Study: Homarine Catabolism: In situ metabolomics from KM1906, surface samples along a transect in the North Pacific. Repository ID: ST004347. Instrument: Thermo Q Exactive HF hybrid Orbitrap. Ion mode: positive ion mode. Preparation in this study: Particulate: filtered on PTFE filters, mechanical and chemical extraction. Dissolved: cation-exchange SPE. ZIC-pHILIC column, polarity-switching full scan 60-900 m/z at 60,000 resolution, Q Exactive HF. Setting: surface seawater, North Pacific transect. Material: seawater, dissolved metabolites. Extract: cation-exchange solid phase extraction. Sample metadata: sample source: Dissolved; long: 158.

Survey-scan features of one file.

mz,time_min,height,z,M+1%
379.902,19.80,1.5e4,-,-
164.137,19.81,2.5e4,-,-
111.081,19.81,2.2e4,-,-
335.945,19.81,2.0e4,-,-
211.062,19.81,1.6e4,-,-
210.196,19.81,1.5e4,-,-
159.031,19.83,5.8e4,-,-
277.099,19.83,3.3e4,-,-
72.045,19.83,2.0e4,-,-
115.076,19.83,1.8e4,-,-
84.045,19.83,1.5e4,-,-
152.128,19.84,3.0e4,-,-
124.041,19.84,2.9e4,-,-
171.960,19.84,2.0e4,-,-
156.139,19.84,1.9e4,-,-
185.117,19.84,1.7e4,-,-
110.061,19.84,1.6e4,-,-
260.151,19.86,5.4e4,-,-
221.017,19.86,1.8e4,-,-
109.077,19.86,1.8e4,-,-
91.042,19.88,6.0e4,-,-
123.056,19.88,3.5e4,-,-
111.040,19.88,1.7e4,-,-
128.093,19.88,1.6e4,-,-
274.960,19.89,1.5e4,-,-
182.027,19.89,1.5e4,-,-
226.904,19.89,1.5e4,-,-
119.086,19.89,1.5e4,-,-
125.091,19.91,1.7e4,-,-
312.041,19.91,1.5e4,-,-
202.144,19.92,1.7e4,-,-
358.878,19.92,1.7e4,-,-
399.028,19.92,1.6e4,-,-
274.122,19.92,1.5e4,-,-
265.178,19.94,1.5e4,-,-
179.064,19.95,1.5e4,-,-
233.968,19.97,2.3e4,-,-
334.090,19.98,2.2e4,-,-
104.107,19.98,1.6e4,-,-
340.268,20.00,1.7e4,-,-
169.086,20.00,1.5e4,-,-
335.946,20.00,1.5e4,-,-
294.952,20.01,4.9e4,-,-
279.915,20.01,2.1e4,-,-
296.927,20.01,1.6e4,-,-
143.107,20.01,1.6e4,-,-
141.051,20.03,5.9e4,-,-
356.881,20.03,3.5e4,-,-
246.099,20.03,2.8e4,-,-
232.114,20.03,2.0e4,-,-
148.112,20.03,1.9e4,-,-
309.041,20.03,1.7e4,-,-
299.943,20.03,1.7e4,-,-
258.917,20.03,1.6e4,-,-
164.971,20.05,2.0e4,-,-
236.898,20.06,2.2e4,-,-
179.011,20.06,1.6e4,-,-
89.060,20.09,2.0e4,-,-
178.123,20.09,1.7e4,-,-
316.189,20.11,1.8e4,-,-
111.040,20.11,1.5e4,-,-
482.837,20.12,1.8e4,-,-
239.932,20.15,1.6e4,-,-
257.968,20.15,1.6e4,-,-
146.926,20.17,1.5e4,-,-
171.102,20.20,1.7e4,-,-
94.046,20.20,1.7e4,-,-
112.095,20.20,1.5e4,-,-
212.165,20.22,1.8e4,-,-
379.901,20.22,1.7e4,-,-
212.212,20.22,1.6e4,-,-
362.929,20.23,1.6e4,-,-
303.903,20.23,1.5e4,-,-
210.197,20.23,1.5e4,-,-
280.900,20.25,2.8e4,-,-
143.011,20.25,1.8e4,-,-
209.154,20.25,1.5e4,-,-
141.051,20.26,6.5e4,-,-
108.045,20.26,1.5e4,-,-
117.066,20.28,1.6e4,-,-
302.882,20.28,1.6e4,-,-
280.163,20.28,1.5e4,-,-
96.053,20.29,4.1e4,-,-
233.123,20.29,1.8e4,-,-
398.914,20.29,1.7e4,-,-
240.142,20.29,1.6e4,-,-
169.122,20.31,2.5e4,-,-
101.035,20.31,1.8e4,-,-
299.943,20.31,1.7e4,-,-
314.887,20.31,1.7e4,-,-
185.154,20.31,1.7e4,-,-
185.117,20.31,1.7e4,-,-
261.121,20.31,1.7e4,-,-
130.933,20.31,1.7e4,-,-
419.894,20.31,1.6e4,-,-
151.112,20.32,2.3e4,-,-
278.995,20.36,1.5e4,-,-
100.025,20.37,2.1e4,-,-
354.994,20.37,1.9e4,-,-
197.154,20.39,1.5e4,-,-
298.910,20.40,1.9e4,-,-
188.948,20.40,1.7e4,-,-
220.926,20.42,7.3e4,-,-
502.881,20.42,2.1e4,-,-
67.042,20.42,2.1e4,-,-
198.950,20.42,1.9e4,-,-
202.144,20.42,1.8e4,-,-
298.902,20.42,1.8e4,-,-
111.081,20.42,1.7e4,-,-
217.951,20.43,2.4e4,-,-
125.038,20.46,4.4e4,-,-
124.042,20.46,3.6e4,-,-
311.945,20.46,2.8e4,-,-
416.374,20.46,1.9e4,-,-
246.923,20.46,1.6e4,-,-
139.988,20.48,2.7e4,-,-
447.926,20.50,1.6e4,-,-
146.926,20.50,1.5e4,-,-
141.051,20.51,7.2e4,-,-
109.077,20.53,1.5e4,-,-
72.045,20.54,1.6e4,-,-
187.945,20.54,1.5e4,-,-
214.984,20.57,1.8e4,-,-
86.097,20.61,2.1e4,-,-
125.082,20.61,2.0e4,-,-
71.050,20.61,1.7e4,-,-
73.085,20.61,1.6e4,-,-
97.040,20.62,5.3e4,-,-
120.056,20.62,4.5e4,-,-
85.052,20.62,4.1e4,-,-
69.045,20.62,3.3e4,-,-
137.057,20.62,2.6e4,-,-
97.051,20.62,2.4e4,-,-
70.041,20.62,2.2e4,-,-
107.061,20.62,2.1e4,-,-
113.046,20.62,2.0e4,-,-
412.889,20.62,1.7e4,-,-
140.959,20.64,5.5e4,-,-
123.056,20.64,4.3e4,-,-
179.064,20.64,1.7e4,-,-
399.028,20.64,1.5e4,-,-
94.046,20.64,1.5e4,-,-
96.056,20.65,4.6e4,-,-
124.042,20.65,2.5e4,-,-
213.078,20.65,2.2e4,-,-
125.096,20.65,1.5e4,-,-
255.116,20.65,1.5e4,-,-
179.011,20.65,1.5e4,-,-
292.908,20.65,1.5e4,-,-
279.903,20.67,2.1e4,-,-
108.081,20.67,1.5e4,-,-
120.973,20.68,6.5e4,-,-
111.081,20.68,2.1e4,-,-
378.876,20.68,1.9e4,-,-
146.926,20.68,1.7e4,-,-
226.054,20.70,5.4e4,-,-
116.002,20.70,4.7e4,-,-
416.374,20.70,1.9e4,-,-
108.045,20.70,1.8e4,-,-
188.942,20.70,1.8e4,-,-
101.080,20.70,1.7e4,-,-
261.121,20.70,1.6e4,-,-
158.118,20.70,1.5e4,-,-
91.030,20.70,1.5e4,-,-
230.917,20.71,2.9e4,-,-
143.154,20.71,2.2e4,-,-
210.930,20.71,1.8e4,-,-
335.979,20.71,1.7e4,-,-
346.983,20.73,2.7e4,-,-
113.060,20.73,1.9e4,-,-
115.051,20.73,1.8e4,-,-
420.333,20.73,1.6e4,-,-
93.022,20.74,6.6e4,-,-
73.077,20.74,2.3e4,-,-
453.881,20.74,2.2e4,-,-
227.270,20.74,1.9e4,-,-
110.061,20.74,1.9e4,-,-
67.042,20.74,1.6e4,-,-
159.157,20.74,1.5e4,-,-
207.018,20.74,1.5e4,-,-
315.921,20.76,2.9e4,-,-
127.087,20.76,1.7e4,-,-
148.112,20.78,1.8e4,-,-
171.102,20.78,1.8e4,-,-
496.872,20.79,2.2e4,-,-
208.935,20.81,3.0e4,-,-
257.968,20.81,2.1e4,-,-
218.985,20.81,2.1e4,-,-
375.938,20.82,6.3e4,-,-
300.885,20.82,6.0e4,-,-
219.048,20.82,5.9e4,-,-
186.953,20.82,3.6e4,-,-
103.087,20.82,2.8e4,-,-
117.066,20.82,1.8e4,-,-
294.973,20.82,1.6e4,-,-
122.060,20.82,1.5e4,-,-
93.045,20.82,1.5e4,-,-
109.065,20.82,1.5e4,-,-
124.041,20.84,3.0e4,-,-
335.945,20.84,1.7e4,-,-
127.076,20.85,1.9e4,-,-
186.149,20.85,1.5e4,-,-
90.092,20.87,5.0e4,-,-
250.051,20.87,3.4e4,-,-
274.894,20.87,3.0e4,-,-
236.898,20.87,2.1e4,-,-
314.887,20.87,1.8e4,-,-
185.117,20.87,1.6e4,-,-
212.165,20.87,1.6e4,-,-
440.876,20.87,1.5e4,-,-
128.093,20.87,1.5e4,-,-
151.097,20.88,1.5e4,-,-
418.894,20.90,4.6e4,1,27
304.937,20.90,2.3e4,-,-
139.076,20.90,2.0e4,-,-
340.268,20.90,1.8e4,-,-
94.046,20.90,1.6e4,-,-
355.369,20.90,1.6e4,-,-
299.943,20.91,1.6e4,-,-
178.903,20.91,1.5e4,-,-
183.102,20.93,1.7e4,-,-
108.045,20.93,1.5e4,-,-
172.133,20.93,1.5e4,-,-
226.904,20.95,1.6e4,-,-
182.027,20.98,1.9e4,-,-
179.011,20.98,1.6e4,-,-
141.051,20.99,6.6e4,-,-
373.946,20.99,2.3e4,-,-
351.938,21.01,5.4e4,-,-
228.105,21.02,2.2e4,-,-
492.325,21.02,1.9e4,-,-
165.068,21.02,1.6e4,-,-
72.045,21.04,1.9e4,-,-
378.876,21.04,1.6e4,-,-
136.076,21.04,1.6e4,-,-
122.007,21.07,7.3e4,-,-
343.296,21.07,2.1e4,-,-
170.154,21.07,1.5e4,-,-
167.154,21.10,1.8e4,-,-
148.112,21.12,1.9e4,-,-
216.160,21.12,1.6e4,-,-
336.326,21.12,1.5e4,-,-
227.266,21.13,1.7e4,-,-
230.065,21.15,3.4e4,-,-
370.983,21.15,2.7e4,-,-
115.051,21.15,1.5e4,-,-
185.941,21.18,1.8e4,-,-
183.940,21.18,1.6e4,-,-
222.966,21.19,2.3e4,-,-
98.061,21.19,2.1e4,-,-
141.051,21.21,6.5e4,-,-
181.939,21.21,4.0e4,-,-
111.040,21.21,1.9e4,-,-
420.333,21.21,1.8e4,-,-
178.903,21.21,1.6e4,-,-
280.911,21.21,1.6e4,-,-
178.123,21.21,1.5e4,-,-
336.860,21.24,2.9e4,-,-
259.917,21.29,2.7e4,-,-
94.046,21.29,1.6e4,-,-
119.063,21.29,1.5e4,-,-
218.896,21.30,2.6e4,-,-
256.984,21.32,2.4e4,-,-
185.117,21.32,1.6e4,-,-
313.997,21.33,1.9e4,-,-
233.122,21.38,1.8e4,-,-
239.932,21.38,1.7e4,-,-
240.919,21.40,6.0e4,-,-
536.864,21.40,3.5e4,-,-
184.920,21.40,3.0e4,-,-
234.116,21.40,2.0e4,-,-
260.881,21.40,1.5e4,-,-
378.901,21.41,4.8e4,-,-
95.086,21.41,3.1e4,-,-
289.249,21.43,1.7e4,-,-
141.139,21.43,1.6e4,-,-
109.102,21.44,2.6e4,-,-
457.880,21.44,1.5e4,-,-
125.096,21.46,1.7e4,-,-
416.374,21.46,1.5e4,-,-
72.045,21.46,1.5e4,-,-
82.014,21.47,1.8e4,-,-
87.067,21.47,1.5e4,-,-
212.212,21.47,1.5e4,-,-
153.091,21.49,2.4e4,-,-
100.040,21.50,1.9e4,-,-
266.915,21.50,1.7e4,-,-
352.922,21.50,1.6e4,-,-
198.185,21.52,1.9e4,-,-
395.920,21.52,1.8e4,-,-
212.165,21.52,1.7e4,-,-
402.884,21.54,3.4e4,-,-
378.863,21.54,2.3e4,-,-
257.968,21.54,2.1e4,-,-
168.123,21.54,1.7e4,-,-
303.904,21.54,1.6e4,-,-
220.932,21.54,1.6e4,-,-
173.081,21.54,1.5e4,-,-
77.039,21.55,5.8e4,-,-
124.041,21.55,3.0e4,-,-
107.086,21.55,2.6e4,-,-
522.825,21.55,2.0e4,-,-
180.940,21.55,2.0e4,-,-
213.078,21.55,1.8e4,-,-
209.154,21.55,1.6e4,-,-
106.972,21.57,2.3e4,-,-
178.123,21.57,1.5e4,-,-
223.097,21.60,6.3e4,-,-
174.113,21.60,1.7e4,-,-
399.347,21.60,1.5e4,-,-
273.960,21.61,2.9e4,-,-
462.147,21.61,1.9e4,-,-
119.063,21.61,1.6e4,-,-
121.102,21.61,1.5e4,-,-
120.024,21.64,4.0e4,-,-
482.838,21.64,2.0e4,-,-
340.268,21.64,1.5e4,-,-
237.076,21.64,1.5e4,-,-
259.917,21.64,1.5e4,-,-
252.046,21.66,3.0e4,-,-
155.107,21.66,2.9e4,-,-
496.872,21.66,1.8e4,-,-
306.852,21.66,1.7e4,-,-
94.046,21.66,1.5e4,-,-
159.158,21.66,1.5e4,-,-
109.077,21.66,1.5e4,-,-
158.118,21.69,1.5e4,-,-
280.984,21.71,1.9e4,-,-
420.333,21.71,1.5e4,-,-
158.097,21.71,1.5e4,-,-
188.942,21.72,2.0e4,-,-
238.898,21.72,1.9e4,-,-
151.097,21.72,1.6e4,-,-
397.916,21.74,1.5e4,-,-
374.904,21.78,7.4e4,-,-
297.961,21.78,4.3e4,-,-
296.927,21.78,2.1e4,-,-
230.140,21.78,1.7e4,-,-
186.149,21.78,1.5e4,-,-
352.876,21.78,1.5e4,-,-
220.920,21.78,1.5e4,-,-
212.936,21.80,3.3e4,-,-
246.923,21.80,1.7e4,-,-
322.868,21.81,2.2e4,-,-
442.902,21.81,1.7e4,-,-
211.062,21.81,1.7e4,-,-
140.972,21.81,1.6e4,-,-
140.107,21.83,1.6e4,-,-
380.901,21.85,3.9e4,-,-
183.102,21.85,2.0e4,-,-
274.944,21.85,1.9e4,-,-
242.915,21.85,1.8e4,-,-
333.056,21.85,1.5e4,-,-
438.843,21.88,4.0e4,-,-
374.858,21.88,3.0e4,-,-
78.956,21.89,5.2e4,-,-
226.937,21.89,4.0e4,-,-
274.937,21.89,3.6e4,-,-
526.884,21.89,3.5e4,-,-
274.994,21.89,1.9e4,-,-
218.949,21.89,1.8e4,-,-
290.885,21.91,2.1e4,-,-
94.046,21.91,1.8e4,-,-
280.911,21.91,1.7e4,-,-
202.144,21.91,1.7e4,-,-
340.883,21.92,6.3e4,-,-
119.040,21.92,5.8e4,-,-
318.901,21.92,4.9e4,-,-
186.912,21.92,4.8e4,-,-
242.908,21.92,3.6e4,-,-
198.001,21.92,3.4e4,-,-
358.919,21.92,2.6e4,-,-
95.019,21.92,2.3e4,-,-
124.097,21.92,2.1e4,-,-
239.128,21.92,2.1e4,-,-
380.875,21.92,2.0e4,-,-
221.017,21.92,1.9e4,-,-
208.939,21.92,1.9e4,-,-
548.866,21.92,1.9e4,-,-
502.881,21.92,1.8e4,-,-
380.859,21.92,1.7e4,-,-
141.051,21.94,5.9e4,-,-
308.886,21.94,4.5e4,-,-
197.017,21.94,4.3e4,-,-
252.929,21.94,3.4e4,-,-
464.883,21.94,2.5e4,-,-
130.958,21.94,2.3e4,-,-
358.879,21.94,1.7e4,-,-
230.085,21.97,4.9e4,-,-
